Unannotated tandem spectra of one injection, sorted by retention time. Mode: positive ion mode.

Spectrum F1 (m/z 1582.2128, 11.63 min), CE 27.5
1403.769,3
892.640,3
808.587,7
796.594,4
749.514,8
737.516,4
625.519,16
613.518,6
603.539,4
184.074,100
146.982,16
125.000,3

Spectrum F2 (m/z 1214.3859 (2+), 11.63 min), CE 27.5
1786.948,15
834.611,27
809.594,34
808.585,94
775.533,15
773.517,17
772.569,16
750.516,29
749.510,72
651.540,39
650.530,18
627.533,19
626.525,39
625.520,100
603.544,35
342.559,11
332.252,11
170.796,8

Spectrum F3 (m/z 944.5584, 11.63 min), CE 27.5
808.591,46
779.606,11
749.505,42
625.520,100
603.538,33
505.446,13
418.295,9
309.279,12
217.800,11
212.998,11
157.992,9
146.982,91
125.100,9
91.951,42
86.097,29

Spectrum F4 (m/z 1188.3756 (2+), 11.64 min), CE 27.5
1806.310,26
1703.980,28
1463.542,26
1265.147,25
884.679,26
809.591,39
808.587,80
749.513,36
718.399,24
657.782,28
626.530,34
625.522,100
599.503,27
491.280,19
257.794,23
199.566,16
166.616,12

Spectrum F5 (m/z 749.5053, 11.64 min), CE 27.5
185.078,16
184.074,100
146.982,3
86.097,4

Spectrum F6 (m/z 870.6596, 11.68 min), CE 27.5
687.532,4
184.074,100
146.982,3
91.954,4
86.097,4

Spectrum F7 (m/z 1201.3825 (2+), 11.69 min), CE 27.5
2208.488,51
1622.811,53
1302.265,44
808.595,56
773.796,46
749.513,59
654.522,41
625.523,100
620.856,48
506.786,43
468.796,44
273.124,32
252.711,37
231.540,35
202.130,27
199.767,27
195.222,33

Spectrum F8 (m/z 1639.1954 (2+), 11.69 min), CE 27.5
1004.963,36
859.599,43
858.601,100
834.608,38
808.593,30
800.542,45
799.528,85
775.532,65
737.050,31
676.535,67
675.536,93
651.537,44
625.520,43

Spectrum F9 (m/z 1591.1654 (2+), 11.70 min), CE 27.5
2098.564,84
1587.046,98
1209.521,75
862.337,75
824.595,70
675.542,100
652.547,87
535.976,70
377.741,69
274.147,62
221.737,68

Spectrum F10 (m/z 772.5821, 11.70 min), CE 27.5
186.079,7
185.078,22
184.074,100
86.097,3

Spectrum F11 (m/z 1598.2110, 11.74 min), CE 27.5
184.074,100

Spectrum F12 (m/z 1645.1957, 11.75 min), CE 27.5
1429.517,11
859.612,12
858.612,16
834.598,12
809.587,11
808.595,29
800.536,9
799.533,41
775.531,20
750.519,11
749.516,23
676.537,50
675.536,100
653.550,15
651.536,44
626.522,26
625.519,54
604.548,10
603.538,23
587.241,9
555.764,9
531.298,9
331.248,8
255.061,6
243.531,6
199.502,6
198.090,16
193.533,7
184.074,40
180.361,6
146.982,95
129.974,5

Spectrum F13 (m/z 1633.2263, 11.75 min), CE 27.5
800.531,3
799.531,6
775.530,4
676.543,8
675.531,9
653.549,3
651.536,7
625.522,4
613.519,3
198.089,4
185.077,5
184.074,100
146.982,12
125.000,3

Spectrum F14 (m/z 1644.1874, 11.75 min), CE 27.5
858.603,20
808.587,25
799.529,32
775.523,9
749.515,21
742.084,8
675.534,100
653.555,15
651.535,12
625.518,56
606.975,7
603.537,13
484.897,7
305.123,6
203.184,5
198.090,8
184.074,27
169.571,6
146.982,44

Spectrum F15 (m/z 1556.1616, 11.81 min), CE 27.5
812.622,5
184.074,100

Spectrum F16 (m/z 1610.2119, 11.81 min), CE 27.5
651.535,3
184.074,100
146.982,4

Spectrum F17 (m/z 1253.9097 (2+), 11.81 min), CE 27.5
1438.340,7
931.302,8
860.613,16
859.596,25
858.603,23
836.616,24
835.604,50
834.600,51
801.537,17
800.532,31
799.529,43
777.540,16
776.529,47
775.529,70
677.545,27
676.537,70
675.534,81
654.552,12
653.547,33
652.538,97
651.535,100
646.179,7
630.558,24
629.555,24
585.706,6
446.271,7
325.629,6
315.065,5
276.423,5
233.754,5
207.648,5
205.502,4
198.089,7
189.048,4
184.074,54
173.762,6

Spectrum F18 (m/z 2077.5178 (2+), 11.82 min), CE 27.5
3833.957,4
1672.247,5
1671.219,7
1670.205,9
1646.225,4
961.893,4
947.922,4
860.610,7
859.608,30
858.601,67
836.613,11
835.604,35
834.601,98
801.539,7
800.531,25
799.529,64
777.536,5
776.533,33
775.527,66
750.529,4
677.549,6
676.540,36
675.534,83
653.542,14
652.537,33
651.535,100
651.426,4
630.557,7
629.553,14
573.950,4
491.254,4

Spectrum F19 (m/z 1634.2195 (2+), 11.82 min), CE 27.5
1803.652,13
1803.101,11
1058.677,9
859.604,11
858.597,22
836.622,18
835.592,36
834.602,73
822.626,22
809.588,12
808.587,33
800.529,16
799.529,27
797.593,14
796.588,13
776.529,22
775.528,73
763.527,9
749.514,16
737.508,10
677.545,15
676.537,21
675.536,32
652.539,41
651.535,100
629.555,18
625.518,15
614.520,14
613.523,9
504.441,8
438.904,8
341.422,7
330.794,8
287.004,7

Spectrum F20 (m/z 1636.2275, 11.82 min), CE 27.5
835.603,5
834.601,7
776.537,4
775.528,8
676.551,3
675.540,5
652.542,9
651.535,14
629.555,5
198.089,5
185.077,3
184.074,100
146.982,13
125.000,3

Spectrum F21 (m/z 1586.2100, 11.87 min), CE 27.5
184.074,100

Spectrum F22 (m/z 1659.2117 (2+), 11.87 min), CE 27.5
3270.522,4
1279.663,3
859.604,16
858.598,30
836.612,9
835.604,34
834.602,91
801.528,3
800.525,12
799.528,31
777.534,6
776.529,29
775.529,55
677.547,5
676.540,20
675.535,45
653.551,8
652.538,35
651.535,100
630.560,6
629.552,14
528.347,3
491.255,4

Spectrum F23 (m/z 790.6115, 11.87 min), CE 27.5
184.074,100
86.097,3

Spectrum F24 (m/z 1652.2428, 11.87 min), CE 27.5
834.602,3
675.528,7
651.537,8
186.079,4
185.077,13
184.074,100
146.983,7
125.000,5

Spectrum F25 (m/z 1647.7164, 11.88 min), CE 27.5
836.615,4
835.606,14
834.601,16
812.619,3
776.533,17
775.528,20
653.542,4
652.538,38
651.535,48
630.556,7
629.552,11
198.089,6
184.074,100
146.982,31

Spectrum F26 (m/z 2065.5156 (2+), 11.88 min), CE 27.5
3606.417,4
3378.496,4
3354.606,4
1670.205,4
1648.213,4
1647.242,3
1646.204,3
860.613,6
859.601,15
858.602,30
836.610,9
835.603,41
834.601,100
808.587,6
801.529,5
800.527,16
799.526,23
777.537,4
776.530,25
775.528,63
677.540,5
676.542,13
675.536,35
653.546,8
652.537,35
651.535,93
630.560,5
629.554,13
625.522,4

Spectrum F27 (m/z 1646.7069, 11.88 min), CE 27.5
835.605,6
834.601,40
776.529,6
775.527,41
676.540,3
675.538,4
652.538,12
651.534,100
629.553,19
491.255,5
198.089,6
184.074,13
146.982,41

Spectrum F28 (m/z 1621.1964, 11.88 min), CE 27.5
1423.442,9
1098.455,9
869.425,10
835.610,26
834.606,32
809.592,28
808.586,31
776.537,24
775.526,35
750.512,16
749.517,26
724.200,9
652.536,65
651.536,83
630.556,15
629.553,22
626.522,34
625.520,58
603.537,12
491.249,9
447.407,7
381.296,7
333.582,9
280.287,6
262.528,6
198.090,16
190.723,6
184.074,100
177.026,6
169.845,5
150.439,5
146.982,93
134.890,5
112.899,4

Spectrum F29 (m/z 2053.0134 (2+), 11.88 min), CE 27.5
2309.613,4
1646.227,5
1598.619,5
859.614,10
858.604,12
836.604,11
835.605,37
834.601,100
809.585,6
808.587,10
800.525,4
799.530,11
776.529,22
775.526,61
749.512,8
695.903,4
676.541,6
675.536,16
664.157,3
653.546,6
652.538,32
651.535,79
640.173,4
630.556,5
629.553,12
626.531,3
625.527,4
491.253,4

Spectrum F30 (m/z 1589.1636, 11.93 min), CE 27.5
185.077,7
184.074,100

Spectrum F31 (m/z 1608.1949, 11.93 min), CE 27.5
1101.886,5
997.780,6
834.593,18
796.589,17
775.525,28
737.513,15
652.537,5
651.535,41
650.646,5
647.185,5
629.552,7
613.518,32
591.540,8
506.807,8
506.735,6
348.953,4
293.031,3
267.995,3
208.060,3
198.088,8
185.077,5
184.074,100
161.214,3
146.982,42

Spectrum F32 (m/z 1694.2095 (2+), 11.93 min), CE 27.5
2964.190,13
1660.501,11
860.614,12
859.608,17
858.605,72
836.612,16
835.614,35
834.603,46
800.534,11
799.525,56
776.537,24
775.528,29
676.535,14
675.535,100
653.547,18
652.538,25
651.531,43
630.560,10
364.340,7
264.357,6

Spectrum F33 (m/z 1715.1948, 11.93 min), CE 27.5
835.604,27
834.603,53
776.538,26
775.525,59
724.117,6
675.519,7
652.539,47
651.536,100
629.556,22
400.128,6
389.730,6
314.192,6
274.507,5
273.270,6
261.147,5
198.090,9
184.074,5
146.982,43
142.467,4

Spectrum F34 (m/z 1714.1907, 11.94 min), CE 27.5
1479.500,10
1276.063,8
834.602,44
801.760,7
775.525,58
675.535,13
652.541,9
651.535,100
629.556,18
404.589,7
298.734,7
258.682,5
223.069,5
193.326,5
183.504,5
146.991,5
146.982,38
135.220,4
133.038,4
124.160,4
119.987,4

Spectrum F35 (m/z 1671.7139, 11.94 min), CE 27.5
888.407,4
859.602,15
858.608,23
835.604,22
834.602,32
800.533,29
799.529,38
776.536,28
775.526,34
677.544,6
676.537,84
675.534,100
654.556,10
653.551,11
652.635,6
652.538,58
651.535,91
630.555,10
629.555,16
515.255,7
198.090,11
184.074,23
146.982,76

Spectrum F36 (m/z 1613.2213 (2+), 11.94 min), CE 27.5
875.512,20
858.601,23
837.620,26
836.618,21
835.608,41
834.606,95
813.618,30
812.621,36
799.528,17
776.534,30
775.536,66
768.586,20
709.519,31
675.533,39
652.534,26
651.715,21
651.537,100
629.552,20
607.347,18
519.569,15

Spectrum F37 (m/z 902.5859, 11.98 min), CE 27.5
834.602,24
775.527,32
651.535,100
629.553,22
491.254,5
146.982,80
91.951,4
86.097,35

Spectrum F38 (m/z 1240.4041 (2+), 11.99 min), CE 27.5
835.600,16
834.601,55
776.530,19
775.528,50
675.537,4
652.538,21
651.535,100
630.558,5
629.554,16
491.254,4

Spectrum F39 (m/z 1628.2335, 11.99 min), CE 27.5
1395.178,4
1085.689,4
964.509,4
834.601,6
775.531,9
652.544,6
651.537,22
647.339,4
629.554,5
522.784,3
396.557,4
300.978,3
198.090,3
186.078,7
185.077,17
184.074,100
146.982,17
125.000,4

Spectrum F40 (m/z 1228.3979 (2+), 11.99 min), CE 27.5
1930.558,11
1655.983,11
835.607,40
834.603,63
809.595,17
808.587,28
776.533,36
775.526,70
750.517,13
749.513,26
659.878,8
653.543,12
652.537,66
651.532,100
629.555,20
626.526,23
625.518,39
603.533,14
567.441,8
339.700,6
323.601,7
261.130,7
198.090,9
183.999,6

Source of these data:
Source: Mus musculus
Acquired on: Thermo Q Exactive Orbitrap
Treatment: vehicle
Material: blood plasma
Medium: linoleic acid-enriched diet
This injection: diet: LA; chromatography: Reversed phase; Thermo Acclaim C30 (150 x 2.1mm,3um); sample source: Plasma
Title: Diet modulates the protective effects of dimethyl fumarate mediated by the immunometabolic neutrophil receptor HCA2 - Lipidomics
